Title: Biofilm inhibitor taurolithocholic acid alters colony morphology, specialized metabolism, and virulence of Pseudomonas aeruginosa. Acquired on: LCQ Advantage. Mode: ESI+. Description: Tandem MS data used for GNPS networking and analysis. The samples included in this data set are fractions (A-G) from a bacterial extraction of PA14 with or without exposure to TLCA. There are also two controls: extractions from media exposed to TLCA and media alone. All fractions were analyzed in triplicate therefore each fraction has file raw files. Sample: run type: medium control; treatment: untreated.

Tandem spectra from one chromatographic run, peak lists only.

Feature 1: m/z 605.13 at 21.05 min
mz = [313.31, 361.12, 361.91, 362.61, 369.31, 384.31, 425.01, 493.06, 549.06, 572.92, 581.60, 594.90, 595.64, 605.10]
I = [0.31, 0.06, 0.09, 0.12, 0.26, 0.07, 0.14, 0.88, 1.00, 0.06, 0.10, 0.36, 0.06, 0.14]

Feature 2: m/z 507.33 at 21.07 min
mz = [300.50, 301.45, 312.86, 351.16, 368.60, 389.80, 390.57, 417.62, 433.99, 445.85, 457.60, 461.08, 488.69, 507.13]
I = [0.19, 0.14, 0.17, 0.23, 0.34, 0.14, 0.21, 0.34, 0.18, 0.20, 0.61, 0.18, 0.20, 1.00]

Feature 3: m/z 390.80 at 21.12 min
mz = [112.55, 148.85, 166.66, 180.60, 260.35, 278.61]
I = [0.04, 1.00, 0.49, 0.05, 0.16, 0.85]

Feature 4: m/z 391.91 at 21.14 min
mz = [148.90, 166.62, 259.46, 260.40, 278.64]
I = [1.00, 0.36, 0.05, 0.30, 0.87]

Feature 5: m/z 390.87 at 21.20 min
mz = [112.46, 148.87, 162.89, 166.66, 259.79, 260.46, 278.62]
I = [0.04, 1.00, 0.05, 0.50, 0.03, 0.18, 0.62]

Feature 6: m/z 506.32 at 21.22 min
mz = [239.73, 318.07, 376.62, 394.05, 410.49, 446.22, 449.61, 458.92, 461.07, 474.07, 490.76, 494.52, 504.51, 506.22]
I = [0.42, 0.23, 1.00, 0.45, 0.90, 0.39, 0.34, 0.23, 0.27, 0.27, 0.65, 0.37, 0.21, 0.43]

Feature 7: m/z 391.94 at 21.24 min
mz = [112.55, 148.86, 149.77, 162.80, 166.67, 167.78, 180.70, 260.40, 278.63, 279.60]
I = [0.05, 1.00, 0.04, 0.03, 0.51, 0.04, 0.04, 0.32, 0.99, 0.05]

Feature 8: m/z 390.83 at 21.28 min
mz = [112.47, 148.88, 162.88, 166.61, 180.56, 260.46, 277.78, 278.63]
I = [0.05, 1.00, 0.03, 0.54, 0.06, 0.14, 0.04, 0.80]

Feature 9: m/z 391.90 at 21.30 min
mz = [148.87, 166.64, 167.65, 180.67, 258.79, 259.51, 260.35, 278.63]
I = [1.00, 0.43, 0.03, 0.04, 0.04, 0.04, 0.31, 0.98]

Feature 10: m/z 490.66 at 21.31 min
mz = [266.57, 280.52, 298.41, 303.75, 312.29, 377.54, 378.58, 386.84, 408.69, 409.81, 410.48, 425.49, 461.33, 490.79]
I = [1.00, 0.13, 0.09, 0.11, 0.11, 0.16, 0.91, 0.12, 0.08, 0.34, 0.11, 0.21, 0.19, 0.10]

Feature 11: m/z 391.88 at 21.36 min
mz = [112.56, 148.88, 166.63, 180.63, 259.57, 260.36, 278.64]
I = [0.05, 1.00, 0.41, 0.06, 0.05, 0.30, 0.84]

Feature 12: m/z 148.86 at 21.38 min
mz = [72.66, 116.52, 130.78, 133.73, 134.46, 148.67]
I = [0.03, 1.00, 0.05, 0.04, 0.20, 0.28]

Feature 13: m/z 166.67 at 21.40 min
mz = [106.68, 119.85, 120.99, 133.66, 134.63, 139.07, 147.37, 148.80, 151.75, 152.60, 162.88, 164.03, 166.63]
I = [0.14, 0.63, 0.05, 0.20, 1.00, 0.04, 0.03, 1.00, 0.26, 0.36, 0.03, 0.05, 0.24]

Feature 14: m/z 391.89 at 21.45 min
mz = [112.55, 148.87, 162.83, 166.64, 180.44, 259.14, 260.29, 278.59, 279.64]
I = [0.03, 1.00, 0.05, 0.50, 0.04, 0.03, 0.19, 0.84, 0.03]

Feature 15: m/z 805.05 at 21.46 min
mz = [311.69, 412.93, 414.01, 432.27, 691.09, 786.91]
I = [0.03, 0.75, 1.00, 0.04, 0.05, 0.07]

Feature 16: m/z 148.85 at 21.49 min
mz = [72.72, 101.50, 114.98, 116.51, 121.02, 129.71, 130.72, 134.47, 148.83]
I = [0.07, 0.06, 0.04, 1.00, 0.05, 0.05, 0.06, 0.43, 0.37]

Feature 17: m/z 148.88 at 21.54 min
mz = [84.72, 101.79, 116.50, 129.87, 130.71, 134.47, 148.97]
I = [0.03, 0.04, 1.00, 0.03, 0.06, 0.28, 0.26]

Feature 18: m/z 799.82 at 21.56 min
mz = [498.34, 551.96, 692.58, 731.95, 738.05, 753.40, 784.50, 786.66, 799.83]
I = [1.00, 0.19, 0.67, 0.15, 0.14, 0.22, 0.18, 0.24, 0.66]

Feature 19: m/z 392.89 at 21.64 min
mz = [148.86, 149.90, 150.84, 162.95, 166.68, 167.67, 260.28, 261.30, 278.71, 279.66, 280.56, 373.98, 392.89]
I = [0.97, 0.74, 0.06, 0.08, 0.63, 0.35, 0.19, 0.46, 0.62, 1.00, 0.08, 0.04, 0.05]

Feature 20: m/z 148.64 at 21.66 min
mz = [116.54, 120.69, 133.34, 134.47, 148.70]
I = [1.00, 0.04, 0.03, 0.32, 0.37]

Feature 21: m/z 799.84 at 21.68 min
mz = [292.67, 368.68, 652.85, 666.79, 680.93, 722.86, 750.75, 776.18, 778.04, 784.77, 794.65, 799.87]
I = [0.47, 1.00, 0.14, 0.12, 0.45, 0.72, 0.53, 0.05, 0.79, 0.46, 0.14, 0.86]

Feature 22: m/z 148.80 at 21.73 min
mz = [72.73, 116.45, 130.31, 132.02, 134.27, 148.91]
I = [0.10, 1.00, 0.04, 0.12, 0.21, 0.26]

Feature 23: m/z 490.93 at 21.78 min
mz = [264.43, 266.62, 284.04, 298.46, 312.44, 377.64, 378.68, 392.74, 408.92, 410.01, 416.67, 429.75, 462.89, 490.92]
I = [0.12, 0.60, 0.16, 0.27, 0.12, 0.13, 1.00, 0.12, 0.21, 0.14, 0.13, 0.11, 0.14, 0.11]

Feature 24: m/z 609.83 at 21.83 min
mz = [238.46, 266.74, 268.61, 284.63, 297.97, 298.70, 354.76, 386.31, 530.81, 545.17, 576.71]
I = [0.08, 0.04, 0.08, 0.21, 0.08, 0.10, 1.00, 0.18, 0.05, 0.04, 0.05]

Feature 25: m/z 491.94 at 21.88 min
mz = [236.03, 266.54, 351.83, 361.48, 366.23, 378.62, 379.59, 394.58, 397.39, 407.37, 410.10, 411.28, 430.95, 456.57]
I = [0.12, 0.12, 0.26, 0.18, 0.49, 1.00, 0.21, 0.21, 0.11, 0.16, 0.45, 0.38, 0.12, 0.13]

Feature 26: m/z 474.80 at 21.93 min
mz = [316.86, 334.53, 348.58, 350.67, 351.71, 352.34, 362.70, 365.50, 366.28, 379.25, 380.23, 393.70, 394.41, 474.95]
I = [0.17, 0.99, 0.41, 0.13, 0.24, 1.00, 0.45, 0.14, 0.86, 0.16, 0.96, 0.22, 0.76, 0.24]

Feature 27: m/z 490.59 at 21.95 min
mz = [265.26, 266.62, 297.86, 346.72, 364.52, 378.70, 396.33, 404.58, 410.24, 426.42, 449.12, 459.50, 471.54, 474.36]
I = [0.19, 0.92, 0.18, 0.14, 0.15, 1.00, 0.21, 0.36, 0.44, 0.25, 0.18, 0.12, 0.12, 0.35]

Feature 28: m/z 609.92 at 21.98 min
mz = [238.45, 266.87, 268.82, 284.65, 297.95, 298.66, 354.73, 370.68, 385.22, 386.32, 545.83, 576.75, 587.20, 610.14]
I = [0.09, 0.04, 0.12, 0.23, 0.10, 0.11, 1.00, 0.12, 0.06, 0.20, 0.04, 0.05, 0.04, 0.04]

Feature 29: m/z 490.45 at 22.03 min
mz = [246.52, 266.61, 280.40, 284.51, 287.66, 298.35, 377.73, 378.72, 395.89, 410.01, 416.03, 447.98, 472.99, 476.04]
I = [0.14, 0.93, 0.27, 0.09, 0.11, 0.17, 0.13, 1.00, 0.10, 0.19, 0.23, 0.16, 0.12, 0.18]

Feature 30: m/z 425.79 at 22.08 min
mz = [186.82, 212.67, 231.98, 309.65, 344.47, 389.09, 416.85, 425.83]
I = [0.13, 0.34, 0.10, 0.10, 0.11, 0.03, 0.13, 1.00]

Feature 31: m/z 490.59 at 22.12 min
mz = [222.29, 265.92, 266.57, 298.33, 369.89, 377.92, 378.71, 382.35, 398.94, 408.15, 410.35, 417.67, 418.44, 490.86]
I = [0.10, 0.11, 0.74, 0.12, 0.13, 0.09, 1.00, 0.08, 0.09, 0.14, 0.30, 0.12, 0.19, 0.30]

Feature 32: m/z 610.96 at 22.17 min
mz = [238.31, 252.42, 266.74, 269.79, 283.91, 284.68, 298.57, 354.73, 355.77, 373.36, 386.50, 387.64, 577.15, 610.78]
I = [0.13, 0.07, 0.07, 0.07, 0.08, 0.21, 0.13, 0.83, 1.00, 0.16, 0.11, 0.09, 0.06, 0.15]

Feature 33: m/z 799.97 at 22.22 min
mz = [413.17, 574.97, 607.44, 612.55, 708.96, 727.29, 743.75, 770.67, 771.52, 798.12]
I = [0.54, 0.47, 0.55, 0.17, 0.23, 0.27, 0.27, 0.42, 1.00, 0.92]

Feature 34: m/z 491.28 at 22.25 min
mz = [266.59, 334.48, 352.28, 365.54, 378.69, 379.78, 394.07, 397.00, 409.02, 410.33, 443.77, 461.15, 483.13, 491.12]
I = [0.45, 0.32, 0.15, 0.17, 1.00, 0.25, 0.11, 0.20, 0.29, 0.26, 0.14, 0.12, 0.13, 0.20]

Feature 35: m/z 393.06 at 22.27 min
mz = [148.86, 149.86, 162.83, 166.67, 167.68, 180.78, 259.58, 260.36, 261.45, 278.66, 279.67, 280.68, 325.50, 392.82]
I = [1.00, 0.72, 0.05, 0.55, 0.29, 0.06, 0.04, 0.22, 0.41, 0.59, 0.84, 0.07, 0.04, 0.08]

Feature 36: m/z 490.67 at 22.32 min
mz = [248.61, 266.52, 372.54, 378.03, 378.78, 408.63, 409.96, 418.40, 419.46, 426.86, 434.72, 449.48, 451.10, 483.86]
I = [0.14, 0.62, 0.17, 0.29, 1.00, 0.11, 0.19, 0.11, 0.12, 0.11, 0.12, 0.09, 0.08, 0.08]

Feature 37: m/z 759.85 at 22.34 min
mz = [280.75, 297.95, 298.62, 299.52, 312.38, 358.30, 359.42, 428.62, 429.73, 502.53, 503.66, 504.81, 741.56, 759.59]
I = [0.30, 0.25, 1.00, 0.29, 0.32, 0.24, 0.21, 0.36, 0.23, 0.38, 0.88, 0.27, 0.23, 0.14]

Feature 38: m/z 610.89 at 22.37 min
mz = [268.91, 284.61, 285.72, 298.46, 299.54, 354.87, 355.80, 370.23, 371.51, 372.97, 386.32, 387.44, 491.35, 610.91]
I = [0.08, 0.10, 0.15, 0.08, 0.13, 1.00, 0.85, 0.09, 0.07, 0.08, 0.28, 0.23, 0.08, 0.11]

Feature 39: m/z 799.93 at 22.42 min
mz = [600.16, 623.49, 641.08, 716.06, 764.21, 782.03, 785.03, 787.52]
I = [0.46, 0.27, 0.57, 1.00, 0.87, 0.42, 1.00, 0.55]

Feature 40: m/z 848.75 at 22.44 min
mz = [236.75, 310.81, 413.71, 472.03, 486.00, 490.31, 707.09, 730.33, 733.79, 745.95, 748.27, 785.32, 798.06, 848.48]
I = [0.50, 0.37, 0.32, 0.43, 0.39, 0.64, 0.31, 0.36, 0.90, 0.34, 0.84, 1.00, 0.60, 0.23]

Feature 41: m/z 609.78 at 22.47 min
mz = [266.61, 268.81, 280.87, 284.58, 298.38, 354.74, 370.60, 372.38, 386.25, 529.95, 602.03, 609.65]
I = [0.07, 0.05, 0.06, 0.13, 0.11, 1.00, 0.07, 0.08, 0.20, 0.05, 0.04, 0.06]

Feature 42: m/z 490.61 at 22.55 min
mz = [266.61, 377.65, 378.82, 390.75, 392.31, 399.57, 408.65, 409.40, 410.39, 425.69, 450.49, 469.55, 473.14, 476.38]
I = [0.97, 0.14, 1.00, 0.11, 0.15, 0.13, 0.32, 0.12, 0.22, 0.30, 0.09, 0.10, 0.09, 0.10]

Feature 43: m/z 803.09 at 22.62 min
mz = [476.87, 574.22, 610.07, 650.63, 654.75, 680.07, 718.09, 738.11, 744.61, 757.02, 758.47, 759.49, 770.04, 803.39]
I = [0.21, 0.28, 0.22, 0.13, 0.20, 0.17, 0.36, 0.24, 0.59, 0.27, 0.09, 0.21, 0.09, 1.00]

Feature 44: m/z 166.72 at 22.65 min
mz = [96.66, 108.85, 119.91, 120.76, 130.39, 133.39, 134.56, 148.80, 150.42, 152.56, 162.87, 166.51]
I = [0.14, 0.05, 0.82, 0.16, 0.08, 0.15, 1.00, 0.85, 0.11, 0.86, 0.03, 0.59]

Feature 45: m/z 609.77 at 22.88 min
mz = [238.48, 252.50, 266.84, 268.82, 284.46, 298.63, 354.77, 370.60, 372.53, 386.40, 488.62, 576.74]
I = [0.10, 0.03, 0.07, 0.05, 0.20, 0.09, 1.00, 0.07, 0.07, 0.28, 0.03, 0.03]

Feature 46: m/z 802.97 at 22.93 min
mz = [258.41, 300.76, 475.77, 573.79, 675.64, 716.52, 726.73, 733.67, 758.90, 771.26, 803.09]
I = [0.25, 0.23, 0.11, 0.10, 1.00, 0.25, 0.28, 0.19, 0.14, 0.42, 0.52]

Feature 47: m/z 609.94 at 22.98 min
mz = [238.45, 266.88, 268.77, 284.60, 298.60, 354.76, 370.59, 385.85, 386.53, 471.11, 488.80, 519.10, 576.75, 592.69]
I = [0.04, 0.04, 0.04, 0.20, 0.18, 1.00, 0.05, 0.11, 0.17, 0.04, 0.08, 0.05, 0.06, 0.03]

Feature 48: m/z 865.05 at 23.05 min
mz = [316.89, 334.39, 352.32, 366.07, 474.90, 486.84, 490.06, 491.55, 492.37, 504.69, 505.87, 506.48, 706.95, 865.14]
I = [0.15, 0.34, 0.32, 0.16, 1.00, 0.09, 0.15, 0.47, 0.20, 0.16, 0.70, 0.98, 0.10, 0.37]

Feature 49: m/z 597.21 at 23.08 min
mz = [249.07, 298.15, 305.56, 354.43, 361.81, 386.43, 417.36, 478.39, 498.37, 541.08, 560.71, 578.84, 594.24, 597.09]
I = [0.65, 0.22, 1.00, 0.31, 0.72, 0.25, 0.32, 0.30, 0.47, 0.50, 0.31, 0.46, 0.30, 0.63]

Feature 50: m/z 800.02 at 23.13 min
mz = [268.91, 440.10, 444.37, 637.36, 687.67, 755.04, 756.61, 772.92, 777.58, 785.97, 789.76, 800.28]
I = [0.14, 0.13, 0.17, 0.30, 0.07, 0.77, 0.26, 0.35, 0.58, 0.58, 0.79, 1.00]

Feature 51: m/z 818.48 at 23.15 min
mz = [427.48, 430.87, 506.62, 583.34, 597.98, 630.07, 702.03, 723.08, 755.09, 771.66, 773.90, 785.41, 794.19, 818.65]
I = [1.00, 0.63, 0.32, 0.43, 0.57, 0.81, 0.32, 0.54, 0.32, 0.33, 0.63, 0.40, 0.33, 0.77]

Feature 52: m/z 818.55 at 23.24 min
mz = [366.39, 371.09, 562.85, 597.09, 622.58, 643.84, 661.24, 699.07, 706.69, 736.14, 744.19, 774.35, 814.27, 818.63]
I = [0.32, 0.28, 0.23, 0.37, 0.25, 0.18, 0.31, 0.78, 0.16, 0.40, 0.33, 0.33, 0.78, 1.00]

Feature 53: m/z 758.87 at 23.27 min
mz = [265.02, 280.88, 282.54, 298.37, 312.26, 358.51, 372.33, 414.73, 415.72, 428.71, 502.59, 576.71, 668.96, 740.39]
I = [0.07, 0.15, 0.07, 1.00, 0.08, 0.13, 0.11, 0.06, 0.07, 0.60, 0.81, 0.08, 0.06, 0.10]

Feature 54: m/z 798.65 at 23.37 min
mz = [544.98, 594.11, 617.33, 618.50, 622.83, 626.58, 654.19, 657.43, 667.14, 700.22, 718.44, 781.40, 782.56, 798.80]
I = [1.00, 0.43, 0.46, 0.87, 0.37, 0.51, 0.24, 0.51, 0.32, 0.31, 0.27, 0.94, 0.17, 0.39]

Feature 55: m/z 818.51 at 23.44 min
mz = [292.50, 316.61, 426.60, 450.07, 634.05, 670.53, 691.70, 699.85, 702.41, 735.08, 774.70, 778.71, 787.11, 818.21]
I = [0.16, 0.28, 0.21, 0.16, 0.32, 0.15, 0.17, 1.00, 0.33, 0.19, 0.51, 0.20, 0.23, 0.70]

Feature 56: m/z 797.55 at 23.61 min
mz = [505.15, 596.60, 607.59, 636.39, 684.76, 716.35, 721.67, 722.99, 741.35, 761.30, 772.69, 782.70, 787.17, 797.35]
I = [1.00, 0.16, 0.59, 0.49, 0.34, 0.13, 0.41, 0.12, 0.09, 0.28, 0.26, 0.78, 0.29, 0.88]

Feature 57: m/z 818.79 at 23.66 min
mz = [348.91, 397.46, 585.46, 606.45, 620.02, 630.08, 639.54, 651.65, 700.99, 747.95, 772.03, 781.46, 809.66, 818.99]
I = [0.33, 0.24, 0.52, 0.26, 0.71, 0.21, 0.85, 0.22, 0.41, 0.41, 0.41, 0.16, 1.00, 0.49]

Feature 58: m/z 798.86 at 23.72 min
mz = [462.40, 569.65, 618.55, 650.35, 681.35, 709.70, 720.18, 745.10, 745.84, 758.75, 775.41, 779.60, 784.35, 799.20]
I = [0.34, 0.50, 0.36, 0.57, 0.39, 0.65, 1.00, 0.56, 0.66, 0.33, 0.49, 0.66, 0.47, 0.51]

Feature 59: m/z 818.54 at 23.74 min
mz = [400.38, 464.10, 599.62, 623.85, 648.86, 670.09, 675.97, 753.11, 771.82, 773.95, 791.02, 800.06, 803.35, 812.58]
I = [0.91, 0.84, 0.49, 0.44, 0.49, 0.39, 0.56, 0.96, 1.00, 0.38, 0.35, 0.35, 0.52, 0.62]

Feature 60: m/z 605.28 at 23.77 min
mz = [278.65, 369.61, 387.23, 394.37, 418.24, 424.96, 425.89, 482.65, 491.89, 492.97, 493.65, 549.07, 594.93, 605.14]
I = [0.04, 0.23, 0.05, 0.05, 0.07, 0.04, 0.12, 0.05, 0.04, 0.55, 0.04, 1.00, 0.30, 0.14]

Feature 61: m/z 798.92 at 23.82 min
mz = [573.44, 666.37, 672.07, 684.79, 700.05, 738.42, 775.56, 784.31, 799.06]
I = [0.14, 0.15, 0.03, 0.69, 0.26, 0.17, 0.51, 0.09, 1.00]

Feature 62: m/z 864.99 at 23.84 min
mz = [334.52, 348.58, 352.29, 394.48, 474.23, 474.92, 489.03, 490.80, 491.53, 492.25, 506.04, 506.65, 668.81, 865.16]
I = [0.19, 0.16, 0.20, 0.12, 0.12, 0.96, 0.15, 0.15, 0.10, 0.37, 1.00, 0.17, 0.08, 0.60]

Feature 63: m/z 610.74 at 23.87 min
mz = [238.28, 281.14, 284.57, 285.66, 298.40, 299.62, 354.78, 355.69, 386.33, 387.29, 576.59, 592.51]
I = [0.05, 0.04, 0.12, 0.03, 0.12, 0.04, 1.00, 0.12, 0.33, 0.05, 0.10, 0.08]

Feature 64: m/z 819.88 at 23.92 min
mz = [324.03, 429.82, 450.87, 492.59, 502.63, 553.91, 562.81, 685.11, 772.86, 787.84, 788.95, 796.00, 802.27, 803.92]
I = [0.51, 0.44, 0.44, 0.41, 0.37, 0.66, 0.44, 0.61, 0.41, 1.00, 0.77, 0.33, 0.37, 0.39]

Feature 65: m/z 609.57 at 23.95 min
mz = [218.78, 266.89, 268.89, 284.56, 298.30, 316.23, 354.71, 372.50, 386.41, 437.18, 455.85, 474.93, 520.58, 562.87]
I = [0.06, 0.05, 0.05, 0.17, 0.10, 0.06, 1.00, 0.05, 0.15, 0.05, 0.05, 0.05, 0.05, 0.09]

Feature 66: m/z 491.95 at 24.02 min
mz = [222.84, 266.57, 305.69, 348.48, 361.52, 366.21, 378.66, 379.84, 409.57, 410.31, 411.29, 416.91, 419.60, 491.77]
I = [0.27, 0.30, 0.22, 0.15, 0.14, 0.47, 1.00, 0.25, 0.35, 0.24, 0.37, 0.18, 0.20, 0.21]

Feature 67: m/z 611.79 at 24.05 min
mz = [237.61, 252.25, 284.49, 298.24, 299.98, 354.76, 355.77, 356.84, 386.24, 387.31, 388.44, 494.85, 578.85, 593.83]
I = [0.10, 0.10, 0.11, 0.13, 0.08, 0.45, 1.00, 0.34, 0.15, 0.12, 0.07, 0.07, 0.08, 0.07]

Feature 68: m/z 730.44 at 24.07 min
mz = [236.89, 486.27, 505.77, 521.47, 536.55, 618.16, 625.36, 631.16, 666.88, 669.96, 687.22, 694.69, 702.63, 725.22]
I = [0.28, 0.85, 0.41, 0.40, 0.83, 0.29, 0.47, 0.58, 1.00, 0.73, 0.39, 0.26, 0.36, 0.50]

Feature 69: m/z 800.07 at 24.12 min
mz = [540.12, 619.10, 641.27, 651.52, 660.58, 681.14, 686.05, 710.48, 753.60, 770.49, 781.69, 784.92, 791.51, 799.69]
I = [0.65, 0.43, 0.37, 1.00, 0.48, 0.32, 0.31, 0.44, 0.31, 0.88, 0.70, 0.26, 0.79, 0.49]

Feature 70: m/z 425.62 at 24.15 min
mz = [242.83, 258.84, 298.89, 314.58, 331.85, 373.67, 379.85, 392.74, 405.94, 407.92, 425.97]
I = [0.15, 0.13, 0.07, 0.49, 0.09, 0.14, 0.12, 0.10, 0.22, 0.07, 1.00]

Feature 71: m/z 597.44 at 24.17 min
mz = [298.32, 305.78, 354.45, 362.00, 410.58, 417.47, 466.64, 484.84, 498.21, 507.70, 541.14, 547.02, 579.04, 597.28]
I = [0.20, 0.18, 0.48, 0.21, 0.36, 0.69, 0.21, 0.38, 0.24, 0.31, 1.00, 0.20, 0.21, 0.17]

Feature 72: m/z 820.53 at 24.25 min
mz = [238.72, 325.89, 414.06, 423.03, 428.15, 442.71, 591.53, 655.77, 685.29, 691.04, 725.10, 754.51, 796.69, 812.19]
I = [0.29, 0.21, 0.22, 0.29, 0.31, 0.33, 0.71, 0.23, 1.00, 0.22, 0.89, 0.92, 0.59, 0.49]

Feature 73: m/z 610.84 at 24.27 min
mz = [238.36, 267.00, 284.56, 298.53, 311.97, 354.72, 355.79, 386.42, 387.38, 494.92, 498.62, 576.92, 593.87, 611.05]
I = [0.06, 0.05, 0.25, 0.21, 0.08, 1.00, 0.52, 0.16, 0.12, 0.12, 0.12, 0.07, 0.06, 0.10]

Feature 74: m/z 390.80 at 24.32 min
mz = [112.44, 148.88, 166.65, 180.59, 260.26, 278.64]
I = [0.03, 1.00, 0.58, 0.05, 0.19, 0.84]

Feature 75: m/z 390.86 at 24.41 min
mz = [112.51, 148.88, 166.68, 180.61, 260.37, 278.63]
I = [0.04, 1.00, 0.58, 0.03, 0.16, 0.78]

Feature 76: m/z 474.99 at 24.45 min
mz = [316.75, 334.56, 348.57, 351.28, 352.31, 362.72, 366.15, 379.09, 379.89, 380.49, 392.72, 394.22, 425.63, 474.86]
I = [0.06, 0.59, 0.27, 0.14, 0.67, 0.38, 1.00, 0.09, 0.33, 0.49, 0.05, 0.68, 0.06, 0.30]

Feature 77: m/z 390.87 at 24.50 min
mz = [112.59, 148.88, 162.78, 166.63, 180.51, 260.30, 278.00, 278.64]
I = [0.04, 1.00, 0.03, 0.60, 0.06, 0.23, 0.05, 0.65]

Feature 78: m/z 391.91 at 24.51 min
mz = [112.50, 148.87, 162.84, 166.62, 180.65, 259.46, 260.38, 278.65]
I = [0.06, 1.00, 0.05, 0.43, 0.04, 0.05, 0.31, 0.94]

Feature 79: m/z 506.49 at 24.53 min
mz = [300.17, 335.37, 364.33, 369.67, 376.69, 381.59, 382.37, 390.48, 414.61, 426.35, 436.17, 449.52, 489.26, 506.49]
I = [0.33, 0.33, 0.25, 0.21, 0.34, 0.70, 0.28, 0.62, 0.42, 0.98, 0.28, 0.34, 0.42, 1.00]

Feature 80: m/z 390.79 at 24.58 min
mz = [112.36, 148.88, 166.64, 180.69, 260.39, 278.67]
I = [0.04, 1.00, 0.60, 0.06, 0.21, 0.72]

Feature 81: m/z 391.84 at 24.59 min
mz = [112.60, 148.90, 162.76, 166.66, 180.46, 259.48, 260.38, 278.64]
I = [0.04, 1.00, 0.03, 0.52, 0.08, 0.05, 0.36, 0.98]

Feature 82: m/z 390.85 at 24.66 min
mz = [148.88, 162.93, 166.66, 180.63, 260.30, 278.00, 278.66]
I = [1.00, 0.07, 0.45, 0.05, 0.16, 0.09, 0.62]

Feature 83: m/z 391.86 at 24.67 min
mz = [112.43, 148.88, 162.93, 166.64, 180.47, 260.37, 278.62]
I = [0.05, 1.00, 0.05, 0.44, 0.03, 0.43, 0.83]

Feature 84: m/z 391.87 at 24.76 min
mz = [112.42, 148.83, 149.75, 162.84, 166.05, 166.71, 180.56, 260.35, 278.67]
I = [0.05, 1.00, 0.03, 0.04, 0.04, 0.45, 0.04, 0.38, 0.81]

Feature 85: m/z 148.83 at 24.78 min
mz = [115.85, 116.53, 130.81, 134.47, 148.86]
I = [0.07, 1.00, 0.03, 0.27, 0.37]

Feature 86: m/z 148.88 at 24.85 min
mz = [102.25, 116.54, 120.68, 129.65, 134.41, 148.74]
I = [0.04, 1.00, 0.03, 0.18, 0.21, 0.28]

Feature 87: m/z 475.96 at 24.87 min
mz = [334.40, 335.63, 348.71, 352.28, 353.40, 362.70, 363.81, 365.87, 367.12, 379.86, 380.55, 381.58, 394.15, 395.62]
I = [0.57, 0.20, 0.23, 0.57, 0.26, 0.49, 0.23, 0.45, 0.50, 0.39, 1.00, 0.34, 0.77, 0.26]

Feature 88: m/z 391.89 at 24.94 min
mz = [112.46, 148.90, 149.91, 162.92, 166.64, 180.54, 258.66, 260.35, 277.94, 278.68, 279.63]
I = [0.04, 0.98, 0.03, 0.03, 0.50, 0.05, 0.03, 0.34, 0.09, 1.00, 0.03]

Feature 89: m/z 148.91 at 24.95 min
mz = [116.54, 134.44, 148.71]
I = [1.00, 0.35, 0.78]

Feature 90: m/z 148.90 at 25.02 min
mz = [115.90, 116.56, 130.57, 134.30, 135.47, 148.71]
I = [0.05, 1.00, 0.04, 0.31, 0.04, 0.39]

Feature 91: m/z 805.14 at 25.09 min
mz = [412.98, 414.04, 475.88, 508.96, 623.15, 645.44, 649.10, 690.70, 739.72, 740.69, 773.47, 782.16, 787.12, 805.14]
I = [1.00, 0.95, 0.04, 0.04, 0.08, 0.05, 0.03, 0.04, 0.04, 0.06, 0.04, 0.06, 0.08, 0.15]
